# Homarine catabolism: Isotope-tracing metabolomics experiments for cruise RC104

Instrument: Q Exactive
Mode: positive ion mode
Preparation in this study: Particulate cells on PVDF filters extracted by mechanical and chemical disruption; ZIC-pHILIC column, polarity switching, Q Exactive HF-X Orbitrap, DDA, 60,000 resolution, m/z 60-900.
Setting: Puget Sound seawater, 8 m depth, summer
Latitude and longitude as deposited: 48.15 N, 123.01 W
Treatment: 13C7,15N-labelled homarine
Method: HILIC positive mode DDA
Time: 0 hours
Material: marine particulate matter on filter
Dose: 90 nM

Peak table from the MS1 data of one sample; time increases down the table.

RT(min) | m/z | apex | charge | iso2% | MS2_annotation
22.03 | 118.0864 | 1.7e5 | - | - |
22.03 | 228.1957 | 1.0e5 | - | - |
22.03 | 339.2639 | 8.6e4 | - | - |
22.03 | 132.1019 | 8.1e4 | - | - |
22.03 | 156.9906 | 7.2e4 | - | - |
22.03 | 202.9969 | 7.1e4 | - | - |
22.03 | 60.0645 | 4.6e4 | - | - |
22.03 | 165.0638 | 4.5e4 | - | - |
22.31 | 198.0092 | 4.3e4 | - | - |
22.60 | 194.0845 | 4.7e4 | - | - | C7H16NO3S+
22.70 | 391.2839 | 1.1e5 | 1 | - |
22.74 | 143.0395 | 1.6e5 | - | - |
22.79 | 165.0639 | 4.4e4 | - | - |
22.81 | 73.5324 | 4.5e4 | - | - |
22.98 | 165.0639 | 5.3e4 | - | - |
23.00 | 180.0443 | 3.4e5 | - | - |
23.03 | 197.0084 | 4.0e5 | - | - |
23.03 | 119.0397 | 8.2e4 | - | - |
23.03 | 241.0187 | 6.4e4 | - | - |
23.08 | 199.0059 | 6.0e4 | - | - |
23.10 | 313.0000 | 2.8e5 | 1 | - |
23.10 | 84.0119 | 9.4e4 | - | - |
23.15 | 227.0180 | 4.3e4 | - | - |
23.17 | 199.0413 | 1.8e5 | - | - |
23.17 | 225.0205 | 1.6e5 | - | - |
23.17 | 314.9975 | 7.9e4 | - | - |
23.17 | 201.0389 | 6.0e4 | 1 | - |
23.20 | 123.0404 | 1.3e7 | 1 | 15 |
23.20 | 139.0178 | 2.7e6 | - | - |
23.20 | 124.0412 | 1.7e6 | 1 | - |
23.20 | 181.0307 | 8.0e5 | - | - |
23.20 | 143.0484 | 5.2e5 | - | - |
23.20 | 183.0284 | 2.1e5 | - | - |
23.20 | 182.0315 | 1.9e5 | 1 | 5 |
23.20 | 239.0212 | 1.4e5 | - | - |
23.20 | 240.0219 | 5.3e4 | - | - |
23.20 | 200.0421 | 4.7e4 | - | - |
23.22 | 284.9877 | 6.4e4 | - | - |
23.22 | 165.0639 | 5.5e4 | - | - |
23.27 | 141.0508 | 3.5e6 | - | - |
23.27 | 95.0443 | 2.1e5 | - | - |
23.27 | 166.0709 | 5.7e4 | - | - |
23.29 | 119.0397 | 7.7e4 | - | - |
23.31 | 231.9828 | 1.2e5 | - | - |
23.31 | 269.0102 | 1.0e5 | - | - |
23.31 | 328.9775 | 7.1e4 | - | - |
23.31 | 167.0494 | 6.7e4 | - | - |
23.34 | 143.0395 | 1.4e5 | - | - |
23.34 | 318.1119 | 8.6e4 | 1 | - |
23.34 | 125.0197 | 6.9e4 | - | - |
23.34 | 143.0107 | 6.1e4 | - | - |
23.34 | 198.0092 | 5.5e4 | - | - |
23.34 | 156.9825 | 4.5e4 | - | - |
23.36 | 124.0376 | 8.9e4 | - | - |
23.41 | 166.0461 | 1.2e6 | 1 | 14 |
23.41 | 182.0236 | 2.2e5 | - | - |
23.41 | 126.0413 | 8.0e4 | - | - |
23.41 | 184.0567 | 6.1e4 | 1 | 18 |
23.43 | 98.9951 | 4.4e4 | - | - |
23.45 | 119.0397 | 8.3e4 | - | - |
23.50 | 143.0301 | 1.8e5 | - | - |
23.50 | 391.2839 | 1.3e5 | 1 | - |
23.50 | 149.0233 | 1.1e5 | - | - |
23.50 | 436.3419 | 4.3e4 | - | - |
23.55 | 140.9971 | 1.2e5 | - | - |
23.55 | 119.0397 | 8.8e4 | - | - |
23.61 | 157.9793 | 5.3e4 | - | - |
23.64 | 132.9659 | 6.4e4 | - | - |
23.64 | 240.9980 | 6.1e4 | - | - |
23.64 | 83.0381 | 4.6e4 | - | - |
23.68 | 102.0342 | 1.7e5 | - | - |
23.71 | 143.0301 | 2.0e5 | - | - |
23.71 | 171.9593 | 5.7e4 | - | - |
23.71 | 190.9563 | 4.8e4 | - | - |
23.73 | 140.0042 | 6.6e4 | - | - |
23.73 | 130.9328 | 6.3e4 | - | - |
23.73 | 160.0124 | 6.0e4 | - | - |
23.73 | 159.0077 | 5.1e4 | - | - |
23.80 | 118.0351 | 4.2e5 | - | - |
23.80 | 83.0381 | 5.7e4 | - | - |
23.80 | 159.0155 | 5.3e4 | - | - |
23.80 | 99.0407 | 4.8e4 | - | - |
23.82 | 95.0496 | 7.3e5 | - | - |
23.89 | 142.0517 | 4.5e5 | - | - |
23.89 | 155.9817 | 3.4e5 | - | - |
23.96 | 119.0397 | 8.8e4 | - | - |
23.98 | 182.0774 | 2.0e5 | - | - |
23.98 | 142.0541 | 1.5e5 | - | - |
23.98 | 176.0253 | 5.0e4 | - | - |
24.00 | 95.0443 | 1.8e5 | 1 | - |
24.03 | 97.9917 | 2.0e6 | - | - |
24.05 | 259.1473 | 6.7e5 | 1 | 5 |
24.05 | 173.9923 | 9.0e4 | 1 | - |
24.05 | 75.1004 | 4.6e4 | - | - |
24.10 | 74.0607 | 4.6e5 | - | - |
24.10 | 157.0284 | 1.3e5 | - | - |
24.10 | 83.0151 | 1.1e5 | - | - |
24.10 | 101.0280 | 5.2e4 | - | - |
24.10 | 101.9846 | 4.6e4 | - | - |
24.10 | 156.9826 | 4.4e4 | - | - |
